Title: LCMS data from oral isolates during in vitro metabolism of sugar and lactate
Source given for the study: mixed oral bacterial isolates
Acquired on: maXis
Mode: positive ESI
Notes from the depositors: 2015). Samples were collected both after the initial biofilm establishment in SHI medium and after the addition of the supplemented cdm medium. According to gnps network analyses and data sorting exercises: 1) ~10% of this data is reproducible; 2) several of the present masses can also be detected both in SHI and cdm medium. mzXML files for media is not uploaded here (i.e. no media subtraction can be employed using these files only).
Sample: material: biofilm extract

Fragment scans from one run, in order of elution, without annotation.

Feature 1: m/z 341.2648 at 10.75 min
strong (33-100%):
341.2659
medium (8-33%):
119.0848, 121.0999, 147.0001, 167.0688, 171.0129, 177.1080, 206.0361, 217.1480, 252.1022, 252.1811, 257.1172, 264.2716, 267.2303, 272.0846, 279.2867, 281.1236, 300.1886, 305.2453, 320.8825, 321.2957, 328.2278, 339.2912
weak (0-8%):
95.0826, 110.0997, 186.0301, 213.0546, 227.7560, 275.2581, 283.1705, 289.2544, 306.0934, 307.2980, 326.2988, 327.2094, 339.2316

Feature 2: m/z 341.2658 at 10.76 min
strong (33-100%):
341.2643
medium (8-33%):
116.9533, 121.1021, 133.0867, 162.9499, 200.0677, 213.1446, 310.1063, 339.2822
weak (0-8%):
75.0960, 106.0885, 107.0485, 149.1323, 167.1408, 171.0130, 184.0669, 186.9016, 195.1410, 199.0342, 201.1630, 206.1075, 229.1653, 231.0592, 234.1821, 235.2023, 255.1638, 275.2747, 283.0502, 283.2565, 298.9088, 321.2103, 322.2979, 323.1943, 323.2801, 327.2023, 339.3340

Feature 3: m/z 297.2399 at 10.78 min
strong (33-100%):
297.2390
medium (8-33%):
193.1024, 195.1381, 245.2245
weak (0-8%):
116.9854, 127.1122, 133.0867, 135.1171, 149.0098, 149.1314, 153.1613, 155.1421, 155.8870, 164.1472, 165.1752, 168.1394, 169.1514, 171.1168, 177.1635, 179.1775, 180.1447, 181.0343, 192.9560, 207.1761, 209.1552, 237.0656, 247.2393, 253.2555, 263.2351, 277.1512, 279.2401, 279.2733, 281.2452, 283.0330, 283.1737, 295.2166

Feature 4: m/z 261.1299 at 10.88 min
strong (33-100%):
261.1285
medium (8-33%):
95.0941, 131.0013, 132.9971, 136.0754, 141.1210, 149.0091, 154.9130, 163.0004, 170.0911, 187.0865, 217.0921, 226.1296, 232.1086, 245.2243
weak (0-8%):
184.9848, 218.1537, 219.1002

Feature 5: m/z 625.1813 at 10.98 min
strong (33-100%):
622.0295, 623.0303
medium (8-33%):
151.1504, 200.9541, 212.9150, 218.9178, 249.2032, 267.2755, 270.9836, 279.1701, 289.9341, 309.1963, 311.2392, 311.2709, 321.2490, 338.1553, 339.2419, 340.2921, 409.2949, 422.1802, 455.9958, 518.1539, 523.4847, 529.1948, 557.1581, 577.1504, 594.1517, 599.1970, 603.1744, 613.3428, 622.3410, 622.4024, 622.6783, 623.2985, 623.6608, 625.1741

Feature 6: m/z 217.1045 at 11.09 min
strong (33-100%):
217.1035
medium (8-33%):
101.8919, 154.0607, 157.0160, 160.0873, 172.9552, 196.1309, 215.0848
weak (0-8%):
119.9672, 149.0099, 175.1767, 189.0301, 189.1094, 201.0135, 202.0945

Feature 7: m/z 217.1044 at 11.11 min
strong (33-100%):
217.1034
medium (8-33%):
91.0533, 113.0604, 126.0899, 130.9759, 135.0546, 154.0704, 185.0551, 185.1200, 187.1209, 193.0663, 195.0769
weak (0-8%):
109.9953, 188.1072, 191.1568, 201.1063

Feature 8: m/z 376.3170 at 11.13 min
strong (33-100%):
376.3171
medium (8-33%):
212.9789
weak (0-8%):
102.9258, 117.0692, 123.1164, 133.0269, 146.0542, 149.0243, 158.9673, 162.9522, 166.0577, 169.1021, 180.9486, 186.9230, 192.0070, 195.8773, 203.1072, 206.0815, 220.9343, 222.0527, 237.1267, 261.1265, 262.8706, 265.1575, 303.1923, 324.0414, 339.9343, 361.2795, 365.1477, 367.7507, 374.3062

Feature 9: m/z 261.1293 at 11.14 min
strong (33-100%):
261.1290
weak (0-8%):
118.0953, 131.0007, 137.0627, 156.0805, 160.1123, 166.9735, 179.0204, 187.0753, 192.9972, 203.0052, 205.2319, 235.0161, 242.0252, 245.0500, 245.0873, 251.0771, 252.9833, 259.2827

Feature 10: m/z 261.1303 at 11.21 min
strong (33-100%):
261.1324
medium (8-33%):
169.0222, 227.0485, 241.1449, 259.2830
weak (0-8%):
128.9816, 131.0352, 163.1046, 167.0251, 184.9498, 243.2114, 258.9214

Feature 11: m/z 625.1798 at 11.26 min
strong (33-100%):
622.0280, 623.0432
medium (8-33%):
125.9941, 147.1111, 228.9698, 265.9776, 327.2824, 333.1953, 339.2838, 339.3084, 340.2979, 341.3098, 366.1405, 393.9619, 416.0032, 420.8871, 431.4627, 457.9419, 506.7828, 525.1653, 539.9973, 544.1559, 547.1389, 558.1851, 558.6382, 559.1740, 564.2436, 582.3353, 583.2663, 587.2484, 605.5448, 616.1746, 618.1338, 621.9504, 623.4315, 625.1839

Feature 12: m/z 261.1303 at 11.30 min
strong (33-100%):
261.1286
medium (8-33%):
133.0637, 145.1021, 161.0798, 183.0970, 224.1313, 248.1532, 259.2828
weak (0-8%):
169.1022, 174.0496, 186.9884, 189.1612, 223.0433

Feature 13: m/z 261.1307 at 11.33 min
strong (33-100%):
261.1290
medium (8-33%):
130.9988, 151.0088, 189.1640, 214.1266, 237.1942, 259.1645
weak (0-8%):
159.1154, 176.0275, 187.0374, 189.0875, 192.8815, 215.1838

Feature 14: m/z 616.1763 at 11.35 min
strong (33-100%):
557.1617, 616.1765
medium (8-33%):
558.1660, 559.1626, 614.1818
weak (0-8%):
127.1098, 145.0304, 149.0658, 177.1080, 215.0848, 293.1524, 311.2521, 366.3078, 369.2357, 380.2610, 427.3761, 429.2728, 442.7926, 476.1179, 482.1359, 497.1446, 498.1474, 499.1508, 500.1499, 543.1539, 543.2078, 544.1385, 555.1713, 556.8729, 557.2471, 557.5557, 558.2540, 561.9792, 601.1584, 613.2848, 614.1171

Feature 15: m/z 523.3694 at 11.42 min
strong (33-100%):
273.1792, 523.3701
medium (8-33%):
274.1811
weak (0-8%):
291.1912, 521.3835

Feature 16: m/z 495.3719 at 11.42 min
strong (33-100%):
303.1840
medium (8-33%):
267.1635, 285.1716, 304.1878, 321.1951, 495.3720
weak (0-8%):
275.2047, 286.1754, 305.1876, 322.1968, 339.2053, 371.2954, 380.3008

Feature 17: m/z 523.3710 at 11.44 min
strong (33-100%):
273.1792, 523.3716
medium (8-33%):
274.1832

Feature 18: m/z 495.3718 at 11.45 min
strong (33-100%):
303.1841
medium (8-33%):
229.2145, 267.1618, 285.1721, 304.1874, 321.1944, 495.3694
weak (0-8%):
275.2058, 305.1877, 339.2044, 371.2974, 380.2983

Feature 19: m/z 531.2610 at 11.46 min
strong (33-100%):
531.2610
medium (8-33%):
303.1826
weak (0-8%):
115.0732, 142.9407, 164.9846, 181.0317, 190.0920, 201.0275, 233.0486, 260.1286, 263.1190, 267.1593, 273.1750, 283.1737, 285.1723, 286.1757, 290.7744, 301.2072, 303.1519, 304.1885, 321.1936, 329.2045, 340.1692, 364.0889, 381.9389, 413.2219, 415.2789, 495.3711, 495.4613, 496.3742, 513.3843, 513.4429, 514.3848, 515.2329, 515.3760, 529.1221

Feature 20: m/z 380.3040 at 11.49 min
strong (33-100%):
229.2150, 303.1850, 321.1941
medium (8-33%):
154.9304, 175.1292, 183.0782, 191.0195, 221.1295, 247.1240, 247.2253, 248.2242, 251.0451, 255.2271, 257.7901, 266.1978, 266.2530, 275.1129, 275.2049, 275.7150, 279.0872, 284.2182, 285.1725, 285.7118, 304.1820, 319.2748, 339.2106, 341.1782, 360.1093, 360.1622, 361.2609, 362.1796, 362.3007, 371.8041, 373.2957, 378.2381, 380.3011

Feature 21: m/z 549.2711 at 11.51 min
strong (33-100%):
531.2610, 532.2635
medium (8-33%):
319.1083, 509.2762, 547.2330, 549.2690
weak (0-8%):
263.0468, 281.0468, 303.1838, 375.1675, 376.1719, 431.2312, 487.2989, 488.3026, 505.3246, 510.2827, 511.2879, 533.2632

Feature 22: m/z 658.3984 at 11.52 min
strong (33-100%):
509.2789, 510.2812
medium (8-33%):
150.1266, 173.0778, 511.2821, 531.2631
weak (0-8%):
44.9749, 111.0403, 134.0977, 135.1063, 151.1326, 174.0785, 180.9675, 229.2164, 255.9963, 263.0481, 269.1498, 273.1806, 278.1350, 302.2034, 359.8756, 391.7708, 449.1904, 453.2170, 455.2356, 509.2065, 512.2900, 527.2964, 532.2679, 532.5160, 557.1681, 585.5967, 616.1736, 655.6968, 656.1762, 656.3995

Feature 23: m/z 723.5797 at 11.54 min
strong (33-100%):
184.0722, 217.1042, 285.1751, 303.1848, 321.1924, 495.3702, 513.3793, 531.2593
medium (8-33%):
107.9658, 146.9828, 214.1151, 267.1583, 269.1969, 286.1801, 303.3001, 304.1869, 305.2180, 306.1978, 306.2848, 322.1953, 339.2027, 374.3019, 437.2547, 509.2714, 510.2870, 514.3824, 515.3870, 531.1318, 532.2533, 542.4960, 542.5527, 543.4948, 572.2807, 578.5563, 721.4724, 721.5670

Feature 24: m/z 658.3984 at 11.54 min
strong (33-100%):
509.2791
medium (8-33%):
150.1260, 173.0792, 510.2807, 511.2831, 527.2855, 531.2579
weak (0-8%):
151.1296, 240.2413, 260.1694, 286.1591, 384.1552, 401.1122, 418.2646, 428.2519, 453.2204, 455.2910, 467.0780, 509.4266, 528.2942, 531.3206, 550.2950, 597.3065, 599.2271, 623.2697, 655.0585

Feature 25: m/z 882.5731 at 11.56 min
strong (33-100%):
531.2596, 532.2662, 882.5751
medium (8-33%):
374.3231, 509.2757, 533.2664, 549.2664, 550.2750, 616.1757
weak (0-8%):
150.1259, 231.1771, 259.1967, 287.0510, 371.1942, 376.3596, 381.2502, 386.3443, 392.3182, 397.3388, 491.4917, 509.2943, 510.2857, 524.9512, 534.2656, 535.3599, 567.3030, 567.3503, 572.2936, 573.2943, 652.4993, 665.3280, 669.1588, 674.1976, 685.4452, 689.4377, 880.5786

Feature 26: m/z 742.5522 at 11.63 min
strong (33-100%):
184.0716, 375.1721, 431.2355, 487.2955, 531.2600, 532.2652
medium (8-33%):
138.0865, 162.0730, 169.1540, 248.1346, 256.2672, 257.1906, 257.2766, 293.1421, 296.0629, 319.1116, 320.1120, 337.1316, 365.2698, 375.3112, 376.1733, 377.1754, 394.1946, 396.3170, 409.1547, 429.3303, 488.3003, 509.2875, 524.0223, 526.1815, 531.3462, 532.4061, 533.2672, 563.2674, 740.5694, 742.5534

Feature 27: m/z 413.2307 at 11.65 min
strong (33-100%):
413.2311
medium (8-33%):
129.9655, 136.1056, 166.9814, 184.0748, 186.1168, 188.9808, 189.0246, 233.7410, 241.0830, 242.0917, 243.0966, 258.1669, 301.1068, 303.1718, 307.6708, 309.2979, 330.1863, 364.6923, 374.1950, 380.2723, 394.3523, 397.2835, 411.2643, 411.2925
weak (0-8%):
167.1329, 219.0680, 225.1891, 256.2539, 260.1062, 287.0541, 320.1955, 354.3344, 366.4141, 371.3662

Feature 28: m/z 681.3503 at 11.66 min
strong (33-100%):
531.2592
medium (8-33%):
134.1023, 180.1367, 184.0712, 193.1410, 197.1298, 291.2424, 301.1364, 319.0962, 342.1079, 354.8847, 367.2746, 375.1776, 383.1387, 431.2294, 439.2020, 440.2048, 448.2134, 453.2484, 487.3008, 488.3072, 495.2650, 509.2829, 510.2803, 510.3599, 532.2132, 532.2629, 543.1728, 585.2744, 619.1815, 656.1716, 656.2823, 658.2495, 663.4571, 677.4838, 681.3446

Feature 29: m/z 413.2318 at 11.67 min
strong (33-100%):
413.2282
medium (8-33%):
84.0841, 158.0587, 184.0717, 189.1556, 206.0073, 224.1222, 254.1418, 257.1169, 273.0688, 281.1332, 301.1078, 301.1603, 302.1167, 303.1057, 303.2061, 317.2353, 330.1679, 331.1729, 359.7885, 364.4338, 399.7471, 411.1994, 411.2760
weak (0-8%):
110.0724, 169.0866, 190.9589, 260.0931, 267.2072, 329.1825, 335.2881, 357.2364, 392.7744, 400.2480, 403.8914, 411.2276

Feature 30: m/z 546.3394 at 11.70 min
strong (33-100%):
263.0460, 319.1095, 375.1716, 487.2947, 488.3019, 509.2704, 531.2538
medium (8-33%):
115.0367, 124.9983, 130.8825, 235.2078, 255.1630, 265.0568, 320.1103, 321.1089, 328.2018, 329.2975, 337.1158, 337.2014, 376.1772, 377.1869, 382.1307, 391.1131, 413.2452, 428.8268, 431.2366, 431.3004, 432.2355, 435.2563, 461.0897, 480.2419, 484.2889, 489.2973, 505.3726, 531.2036, 532.2613

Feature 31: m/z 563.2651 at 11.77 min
strong (33-100%):
563.2633
medium (8-33%):
176.0695, 431.2192, 490.2355, 504.2463, 509.2783, 561.4788
weak (0-8%):
129.1057, 181.0957, 216.9222, 253.0370, 261.1908, 270.9770, 277.1310, 299.1937, 319.1076, 324.2669, 346.1161, 347.3303, 363.0045, 392.2034, 433.2187, 443.0471, 449.0004, 455.0910, 457.8049, 459.3247, 468.2165, 501.3146, 503.3329, 506.2227, 543.2394, 544.3705, 547.2500, 548.5203, 561.5165

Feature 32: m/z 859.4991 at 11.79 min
strong (33-100%):
531.2586, 532.2637
medium (8-33%):
374.3008, 550.2832, 616.1746
weak (0-8%):
124.0889, 135.1055, 184.0781, 199.1462, 226.1626, 257.1680, 317.1753, 331.1839, 371.1899, 375.3070, 421.2700, 504.3416, 504.4041, 509.2896, 510.2996, 516.3638, 518.8468, 526.1674, 530.3160, 533.2656, 549.2754, 551.2717, 564.2949, 605.0656, 617.1777, 617.2535, 666.4968, 726.5453, 840.7989, 857.6045, 857.7384

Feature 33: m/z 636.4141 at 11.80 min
strong (33-100%):
150.1269
medium (8-33%):
148.0939, 149.0292, 151.1278, 263.1898, 282.9295, 334.0627, 339.0920, 419.7331, 453.2102, 509.2654, 509.3608, 531.3604, 557.1713, 616.1935, 617.1899, 628.1526, 632.4894, 633.2930, 633.4580, 634.2969, 634.4605
weak (0-8%):
152.0806, 152.1346, 181.0985, 297.2644, 375.1723, 453.7013, 454.2180, 480.1208, 518.1361, 531.2641, 559.3849, 601.1649, 624.1974, 624.6744

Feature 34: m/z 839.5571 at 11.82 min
strong (33-100%):
184.0746, 509.2777, 510.2792
medium (8-33%):
120.9643, 181.0852, 184.1021, 191.1130, 260.9148, 313.1487, 333.0426, 352.3193, 374.8491, 410.1967, 487.2826, 531.2601, 532.2525, 532.3417, 541.3788, 675.7929, 750.1016, 778.1039, 836.6135, 837.6201
weak (0-8%):
185.0773, 204.1797, 268.9847, 307.1306, 349.2189, 351.1795, 369.2278, 443.2525, 479.3721, 495.2489, 575.3900, 756.9611, 771.4694

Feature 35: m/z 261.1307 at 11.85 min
strong (33-100%):
261.1311
medium (8-33%):
177.1634, 203.0988, 227.1922, 241.1601
weak (0-8%):
135.1171, 159.0827, 178.9699, 225.1681, 245.2275

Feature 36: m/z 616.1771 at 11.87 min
strong (33-100%):
557.1617, 616.1738
medium (8-33%):
498.1469, 531.2614, 555.1638, 558.1667, 614.1838
weak (0-8%):
79.1140, 163.8697, 247.0864, 264.2650, 275.0997, 275.1656, 302.7254, 319.1185, 333.1259, 337.2678, 367.1907, 389.2108, 453.9004, 466.3174, 466.6566, 509.2860, 523.2076, 528.1255, 532.2644, 534.9638, 544.1486, 545.1644, 559.1643, 574.1745, 577.3801, 578.4267, 596.3881, 612.4328, 614.4158

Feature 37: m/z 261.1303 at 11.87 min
strong (33-100%):
261.1306
medium (8-33%):
111.0780, 117.0693, 127.1436, 185.1093, 231.1375, 243.8876, 259.0940
weak (0-8%):
203.0903, 206.2044, 208.9252, 219.1062, 223.1354

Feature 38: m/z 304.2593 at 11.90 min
strong (33-100%):
175.1162, 217.1598, 221.1888, 235.1764, 290.1382, 299.1391, 304.2558
medium (8-33%):
119.0802, 126.1258, 135.1126, 137.1001, 138.1356, 141.0197, 159.0678, 159.1186, 161.1001, 161.1278, 163.1098, 163.1478, 177.1582, 190.1634, 190.8988, 193.1194, 194.1204, 207.1359, 207.1762, 209.0633, 217.9867, 221.0676, 245.2246, 268.1606, 269.2262, 285.1578, 285.1813, 285.2786, 287.2481

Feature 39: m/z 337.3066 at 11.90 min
strong (33-100%):
337.3090
medium (8-33%):
89.8868, 114.9581, 149.0099, 151.0406, 175.1083, 184.0668, 279.2535, 296.9769, 300.8676, 315.2419, 316.8995, 321.2887, 321.7841, 335.2419
weak (0-8%):
137.1351, 160.9260, 173.0912, 254.2433, 335.1539, 335.3068

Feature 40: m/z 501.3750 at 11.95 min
strong (33-100%):
319.1087, 375.1697, 431.2332, 487.2964, 501.3728
medium (8-33%):
263.0475, 376.1772, 393.1759, 432.2316, 488.3000
weak (0-8%):
135.0015, 139.1115, 150.1257, 162.0551, 165.0730, 171.0544, 183.1589, 203.0223, 205.0014, 245.0812, 264.0557, 281.0650, 306.8692, 322.1905, 327.0833, 335.1499, 337.1181, 342.2475, 353.2163, 367.1792, 375.2185, 381.7934, 430.2201, 487.5006, 488.2219, 499.2871
